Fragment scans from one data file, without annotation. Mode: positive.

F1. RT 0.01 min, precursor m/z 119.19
57.80 100
58.78 84
59.88 11
71.85 56
72.77 10
99.82 8
100.94 6

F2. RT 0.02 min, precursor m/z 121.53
72.86 5
78.98 12
92.81 100
93.94 39
100.87 5
103.91 20
104.96 18
106.95 4
110.00 10
112.46 22
116.40 5
118.83 12

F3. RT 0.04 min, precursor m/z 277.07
201.93 7
210.00 7
211.98 11
231.01 26
231.99 4
241.97 5
242.98 19
243.94 60
245.04 9
258.04 100
259.06 19
260.01 5

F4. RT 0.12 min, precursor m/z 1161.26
679.35 6
858.33 8
859.24 8
876.47 20
877.35 6
894.43 100
895.46 6
1124.49 15
1125.54 20
1131.67 5
1137.49 9
1138.09 19
1142.57 46
1143.61 17

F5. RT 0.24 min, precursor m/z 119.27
57.79 72
58.90 100
59.95 4
71.92 13
72.96 12
99.84 7

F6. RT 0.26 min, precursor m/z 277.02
202.02 6
210.01 7
212.01 10
231.03 25
232.03 4
241.92 5
242.97 18
244.00 57
244.99 9
258.06 100
259.02 20

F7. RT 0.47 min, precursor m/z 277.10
202.02 5
210.04 6
212.01 8
231.00 23
232.01 4
242.02 5
242.98 16
243.97 54
245.01 8
258.04 100
259.04 19
259.98 5

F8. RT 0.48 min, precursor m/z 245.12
210.05 4
210.91 13
216.14 19
216.95 66
218.00 13
228.98 100
229.92 14
231.17 7

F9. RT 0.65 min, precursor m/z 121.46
72.82 42
78.90 12
92.94 100
93.90 22
100.91 9
103.30 6
103.92 8
105.05 20
107.09 7
109.88 65
112.42 74
116.31 15
117.87 6
118.68 6

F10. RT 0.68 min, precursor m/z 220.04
85.85 11
89.78 100
90.69 14
102.07 20
118.90 52
119.79 7
129.99 9
173.10 9
175.10 7
175.95 19
177.07 8
189.79 9
201.02 44
201.96 62

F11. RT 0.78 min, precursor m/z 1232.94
847.24 15
849.45 8
899.40 15
907.26 28
909.41 11
1013.22 13
1023.41 13
1069.34 100
1070.50 17
1124.18 7
1180.41 13
1188.96 14
1201.64 6
1214.35 33

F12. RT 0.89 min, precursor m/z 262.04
85.88 16
131.94 100
132.95 7
243.02 5
244.02 17
244.98 46

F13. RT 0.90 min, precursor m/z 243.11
85.87 34
197.00 20
197.99 100
216.05 9
225.06 11

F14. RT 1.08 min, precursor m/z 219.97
89.88 100
102.03 17
116.83 26
117.81 13
119.02 44
129.89 30
132.80 16
159.02 14
173.18 23
175.08 15
176.03 41
200.98 65
202.00 97
211.32 20

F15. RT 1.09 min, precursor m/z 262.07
85.88 11
132.04 100
132.94 5
243.11 5
244.09 12
244.98 28

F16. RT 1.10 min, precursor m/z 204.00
69.94 6
73.83 100
85.92 6
88.04 6
112.78 21
129.13 8
142.84 33
156.05 6
158.05 12
174.85 10
183.06 8
184.95 48
186.06 40
186.96 15

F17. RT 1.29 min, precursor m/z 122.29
69.99 14
73.98 20
74.94 34
80.90 18
92.98 68
93.97 24
102.92 49
103.90 67
104.91 100
105.98 15
109.70 43
111.76 15
112.36 40
113.34 80

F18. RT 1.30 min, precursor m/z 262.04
85.88 15
131.95 100
132.95 6
243.01 5
244.08 17
244.97 37

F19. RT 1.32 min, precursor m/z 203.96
73.84 100
112.76 17
121.95 4
128.95 4
131.78 5
142.98 36
157.01 6
157.92 6
161.95 5
175.06 11
185.00 45
185.95 32
187.18 19
191.83 11

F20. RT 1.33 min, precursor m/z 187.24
114.91 6
115.91 20
140.09 100
143.04 24
149.95 9
157.99 19
159.02 18
169.05 11

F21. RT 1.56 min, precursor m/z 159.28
73.86 13
90.75 7
98.77 7
101.93 12
102.89 5
111.89 26
112.88 17
113.85 100
114.93 10
131.85 5
140.89 4

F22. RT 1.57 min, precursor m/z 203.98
73.82 100
88.01 8
112.99 22
142.98 26
161.97 6
172.97 5
183.07 5
184.91 39
185.96 50
186.92 18
191.85 6

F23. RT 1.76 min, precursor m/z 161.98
59.84 34
83.85 38
89.83 31
101.91 9
102.87 29
105.02 5
114.89 13
115.85 13
119.02 4
129.95 28
132.86 40
142.89 46
143.89 100

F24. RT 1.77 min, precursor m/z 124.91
73.96 4
80.90 4
81.93 4
82.89 8
96.96 5
100.88 6
105.85 100
106.87 67
112.85 12
113.44 5
115.38 9
121.74 4

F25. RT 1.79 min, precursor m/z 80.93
60.90 23
69.77 100
78.86 47

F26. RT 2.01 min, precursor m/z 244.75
99.88 13
119.93 24
146.94 32
181.01 40
184.97 16
198.03 37
199.03 15
216.05 10
216.98 59
226.02 47
227.02 100
227.96 11
229.02 30
229.99 35

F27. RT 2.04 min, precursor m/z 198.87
154.04 10
162.89 21
179.92 100
180.89 14

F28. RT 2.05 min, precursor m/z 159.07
69.88 4
73.87 12
90.82 9
98.82 7
101.89 12
111.90 29
112.91 20
113.89 100
114.89 10
131.80 4
140.94 6

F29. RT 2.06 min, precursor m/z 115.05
58.86 6
69.85 100
73.96 42
86.94 15
96.82 31
98.03 5
98.85 12

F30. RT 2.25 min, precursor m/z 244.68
99.92 13
119.93 26
147.02 26
181.00 51
185.02 16
198.04 20
199.06 19
215.01 9
217.05 67
226.07 39
227.02 100
228.06 19
228.95 45
229.97 39

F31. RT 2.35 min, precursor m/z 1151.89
818.41 9
846.22 26
898.50 15
912.44 84
1008.37 18
1034.43 100
1035.55 27
1078.28 15
1083.32 10
1114.60 10
1115.55 13
1128.81 34
1129.56 26
1132.59 62

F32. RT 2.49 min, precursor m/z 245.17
99.89 10
119.95 28
146.86 24
155.89 11
181.00 39
184.91 15
198.03 61
216.07 12
217.02 50
226.12 53
227.01 100
228.05 18
229.01 20
229.95 52

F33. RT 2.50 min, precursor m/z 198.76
154.01 7
162.81 24
179.91 100
180.94 12

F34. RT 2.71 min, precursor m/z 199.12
154.09 11
162.86 27
179.94 100
180.95 27

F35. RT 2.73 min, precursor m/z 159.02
73.89 12
90.79 12
98.81 8
101.90 15
102.88 6
111.90 28
112.88 23
113.85 100
114.89 12
131.84 6
140.89 8

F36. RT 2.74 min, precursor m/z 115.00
58.84 8
69.84 100
73.97 31
75.94 5
85.90 5
87.06 15
96.94 33
98.72 20
100.02 4

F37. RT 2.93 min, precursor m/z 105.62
58.87 8
59.95 6
77.92 57
84.75 35
86.95 23
91.87 15
92.88 77
93.49 48
95.84 100
97.00 13
99.31 7
100.78 7
101.74 15
102.32 14

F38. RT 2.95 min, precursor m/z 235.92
69.86 5
109.90 46
117.95 25
137.91 13
161.98 53
163.02 6
165.98 100
166.95 10
189.97 20
190.98 6
207.03 58
208.10 9
217.04 27
218.02 7

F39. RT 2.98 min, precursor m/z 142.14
71.88 49
85.83 16
96.05 5
98.91 20
99.99 38
123.00 14
124.13 100
125.11 85

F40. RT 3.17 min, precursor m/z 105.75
77.96 71
84.80 11
85.45 6
86.95 9
87.91 6
91.92 20
93.94 24
94.50 7
95.87 100
96.82 34
103.25 16
105.90 12

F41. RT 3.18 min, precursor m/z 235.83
69.84 7
109.91 42
117.94 23
137.92 13
162.00 53
162.98 7
165.95 100
166.96 8
189.98 18
191.02 6
207.04 62
208.05 9
217.04 27
218.00 8

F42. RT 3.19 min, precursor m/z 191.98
61.79 9
122.77 77
149.85 11
161.94 6
173.01 48
173.90 100
174.82 18
182.92 19

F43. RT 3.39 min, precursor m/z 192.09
61.77 10
122.71 62
149.87 14
161.89 7
173.01 45
173.91 100
174.86 18
179.23 5
183.01 27

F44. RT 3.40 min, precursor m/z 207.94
109.92 8
122.78 61
124.95 11
139.95 60
163.04 9
163.91 8
179.06 11
180.99 21
186.81 8
189.02 25
189.90 100
190.95 28
192.00 13
199.12 13

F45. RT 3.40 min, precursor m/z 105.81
59.94 9
77.88 56
86.88 41
87.94 20
91.40 4
91.94 28
93.51 43
94.36 16
95.81 100
96.91 6
105.91 8

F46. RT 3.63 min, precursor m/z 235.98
69.87 4
109.93 29
118.02 16
137.95 9
162.07 40
166.04 100
166.97 7
190.01 13
191.03 4
207.04 44
208.00 5
216.97 18
217.96 6

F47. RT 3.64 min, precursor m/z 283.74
151.94 81
152.87 5
153.96 100
154.94 6
191.98 6
192.66 29
265.04 73
266.05 16
273.51 10
274.10 8

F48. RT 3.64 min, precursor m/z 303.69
122.82 4
244.99 4
256.93 26
258.06 9
281.08 7
286.10 5
286.99 9
294.10 8
294.68 100
295.68 13

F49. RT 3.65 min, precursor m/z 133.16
85.89 100
86.84 18
89.86 14
114.88 11
124.86 4

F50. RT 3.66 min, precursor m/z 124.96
54.81 25
80.97 6
82.89 54
94.79 39
96.99 94
103.99 100
106.96 5
110.03 23
110.97 29
115.05 10
116.04 33

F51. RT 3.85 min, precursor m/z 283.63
149.97 5
151.92 81
153.97 100
192.26 46
193.03 10
247.16 11
265.07 91
266.10 8
273.07 7
273.58 16
274.10 5

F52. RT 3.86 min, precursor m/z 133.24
85.95 100
86.88 15
89.87 14
104.92 6
114.90 8
124.96 6

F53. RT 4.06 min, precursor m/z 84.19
54.82 21
55.91 36
56.91 34
63.04 38
71.72 100
72.47 35
74.83 16
80.68 73

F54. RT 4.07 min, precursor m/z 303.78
256.89 16
258.03 9
281.13 8
286.15 5
287.10 8
294.50 100
295.26 34

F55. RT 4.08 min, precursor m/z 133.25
85.87 100
86.84 29
89.89 23
114.83 17
115.87 7
124.92 9

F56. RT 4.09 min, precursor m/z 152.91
105.88 7
106.89 7
109.80 25
110.80 95
111.83 43
123.92 7
124.92 8
128.82 22
129.81 23
133.93 52
134.92 100
140.52 22
141.02 10
143.46 9

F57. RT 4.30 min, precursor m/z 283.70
151.88 74
152.93 5
153.98 100
154.95 8
192.34 21
193.00 11
265.07 69
266.06 15
273.77 17

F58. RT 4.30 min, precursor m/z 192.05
61.81 8
122.72 54
149.89 14
161.97 13
173.01 51
173.88 100
174.85 21
179.32 5
181.98 6
182.97 32

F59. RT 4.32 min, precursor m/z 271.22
125.53 16
195.01 14
210.05 28
224.10 28
226.10 19
228.02 100
229.05 27
242.09 85
242.95 16
244.14 44
251.68 63
253.09 50
254.32 17
262.07 21

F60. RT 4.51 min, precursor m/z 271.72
202.95 7
211.00 7
212.05 5
224.88 100
253.04 33
254.10 20
255.05 5

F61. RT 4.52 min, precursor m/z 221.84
90.79 6
91.86 5
104.20 4
163.00 10
174.99 35
176.07 13
177.08 7
191.96 5
200.43 11
202.95 100
204.05 27
206.23 5
209.81 13
212.16 6

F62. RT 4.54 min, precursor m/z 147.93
57.05 10
60.81 13
74.99 9
101.14 5
104.87 11
118.84 14
119.88 100
120.78 56
130.03 14
131.16 6

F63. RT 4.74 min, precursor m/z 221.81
161.85 4
162.95 11
174.97 42
176.08 10
191.96 4
193.07 7
200.53 8
202.99 100
203.98 28
204.99 12
209.31 6
209.96 5
212.07 6
213.60 4

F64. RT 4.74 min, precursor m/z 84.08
54.89 100
55.96 32
62.32 11
66.87 26
71.81 18
74.95 9
80.70 43
83.73 8

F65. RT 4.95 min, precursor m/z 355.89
129.07 12
130.01 15
146.99 27
205.89 31
225.97 100
240.11 20
267.08 14
284.94 23
298.13 13
308.95 12
311.04 17
337.07 84
338.12 37
346.44 15

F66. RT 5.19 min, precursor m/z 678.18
303.27 4
304.33 4
322.32 5
338.29 81
339.32 100
340.40 29
658.55 4
659.62 7

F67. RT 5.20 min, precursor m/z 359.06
188.61 44
189.16 18
197.27 20
260.33 14
288.23 13
302.22 14
314.07 16
340.35 100
341.34 44
342.37 19
349.38 10
350.90 10
352.36 12
354.37 92

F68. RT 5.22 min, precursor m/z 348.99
136.07 16
161.14 9
205.18 8
257.71 8
258.38 16
289.02 16
303.22 12
305.32 10
313.34 13
320.15 8
330.25 87
331.24 100
332.26 62
338.94 7

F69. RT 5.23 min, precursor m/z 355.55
225.09 4
267.10 4
284.93 4
301.25 5
319.24 38
320.24 4
336.34 52
337.21 100
338.21 11

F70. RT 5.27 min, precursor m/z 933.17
449.41 19
451.42 14
457.49 12
465.41 18
477.40 14
478.51 18
479.54 18
481.32 31
491.63 24
525.59 12
564.68 18
913.82 97
914.84 100
915.95 33

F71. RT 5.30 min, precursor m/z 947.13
437.46 26
453.55 26
464.51 35
467.37 35
477.63 59
479.52 28
480.54 33
481.44 34
483.52 28
495.54 26
505.60 23
927.74 100
928.88 91
929.99 54

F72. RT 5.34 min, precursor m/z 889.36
564.30 10
820.00 5
820.96 7
821.72 9
841.46 23
858.56 5
859.73 9
861.52 30
862.68 13
866.10 7
869.96 12
870.67 21
871.49 100
872.51 35

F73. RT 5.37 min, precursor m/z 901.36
832.87 4
869.36 7
870.56 4
881.44 53
882.45 100
883.52 16
884.58 5

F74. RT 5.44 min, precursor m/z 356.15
147.04 10
164.95 10
197.39 13
205.97 33
226.09 79
267.11 28
284.98 28
286.89 19
288.84 13
329.16 11
337.12 100
338.08 49
339.12 21
352.37 10

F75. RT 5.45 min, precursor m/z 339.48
170.05 5
184.09 5
198.23 6
212.13 7
226.17 7
240.18 6
254.20 6
268.23 6
282.24 6
303.29 47
304.28 19
321.23 100
322.24 36

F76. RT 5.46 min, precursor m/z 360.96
156.08 9
162.98 6
213.99 38
244.90 22
276.11 13
276.98 7
291.90 14
300.93 8
324.91 100
326.04 5
341.30 5
342.21 11
343.21 21
354.30 6

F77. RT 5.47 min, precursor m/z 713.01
393.11 11
581.86 12
592.18 15
628.03 14
638.51 17
639.43 10
665.94 10
667.18 54
668.20 17
669.22 15
693.36 57
694.40 100
695.30 27
696.26 19

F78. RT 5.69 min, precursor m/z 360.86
156.07 7
162.94 4
213.92 48
244.96 41
246.00 7
270.30 5
276.04 5
278.41 5
291.85 11
324.89 100
342.19 14
343.08 15
343.99 9

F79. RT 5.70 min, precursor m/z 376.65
139.93 8
147.07 6
156.04 12
229.89 100
244.83 6
258.29 8
260.08 7
261.01 11
262.20 9
307.53 8
318.19 7
356.90 12
358.03 26
358.93 18

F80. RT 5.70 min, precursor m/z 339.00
184.12 4
198.16 5
209.96 5
212.16 6
226.23 6
240.19 7
254.21 6
268.23 6
282.24 4
303.24 48
304.25 8
321.26 100
322.29 15

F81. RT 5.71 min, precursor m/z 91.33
58.91 6
60.89 27
62.00 19
62.91 24
71.85 95
72.91 100
74.14 14
78.83 43

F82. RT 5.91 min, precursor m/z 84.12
54.95 5
55.94 26
66.91 10
71.76 100
72.45 23
74.92 17
80.62 33
83.74 11

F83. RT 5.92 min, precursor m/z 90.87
61.26 11
61.82 26
71.85 100

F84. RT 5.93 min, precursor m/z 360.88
155.97 8
162.93 5
213.88 27
244.97 25
246.01 7
276.19 7
291.90 7
324.95 100
325.89 10
342.02 11
343.22 11
344.43 6
351.27 5
352.19 6

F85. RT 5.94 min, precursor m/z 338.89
163.07 4
184.05 5
198.15 5
209.95 7
212.18 6
226.15 6
240.20 7
254.19 6
268.19 6
282.26 4
303.26 52
304.29 8
321.24 100
322.25 16

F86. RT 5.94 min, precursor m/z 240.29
109.15 10
110.91 8
113.89 9
122.82 8
126.97 4
137.28 5
149.02 5
156.01 6
168.16 6
205.15 66
223.07 100
224.09 13

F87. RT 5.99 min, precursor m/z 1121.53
896.40 30
1002.54 18
1011.97 30
1048.62 19
1053.51 60
1061.69 24
1062.46 100
1063.07 30
1071.59 33
1089.97 65
1097.65 42
1098.52 73
1102.60 52
1103.43 29

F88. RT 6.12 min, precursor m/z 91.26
58.95 12
71.35 59
71.90 100
72.89 82
73.82 5
80.28 30
85.38 34

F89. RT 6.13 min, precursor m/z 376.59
156.03 11
229.91 100
245.05 5
247.03 6
258.11 6
260.11 8
261.03 9
329.99 9
357.15 7
358.14 19
359.17 15
360.19 9

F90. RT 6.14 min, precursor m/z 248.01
117.89 100
118.89 5
229.02 13
230.01 20
231.05 7

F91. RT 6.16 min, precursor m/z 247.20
199.99 8
230.06 10
231.00 100
231.98 24

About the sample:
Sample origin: Streptomyces roseosporus
MS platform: LTQ FT
This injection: material: colony on agar; extract: polar; treatment: untreated control; medium: agar medium; method: nanoDESI-MS, LTQ FT; time: day 4
Data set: Streptomyces roseosporus vs. bacterial signaling metabolite
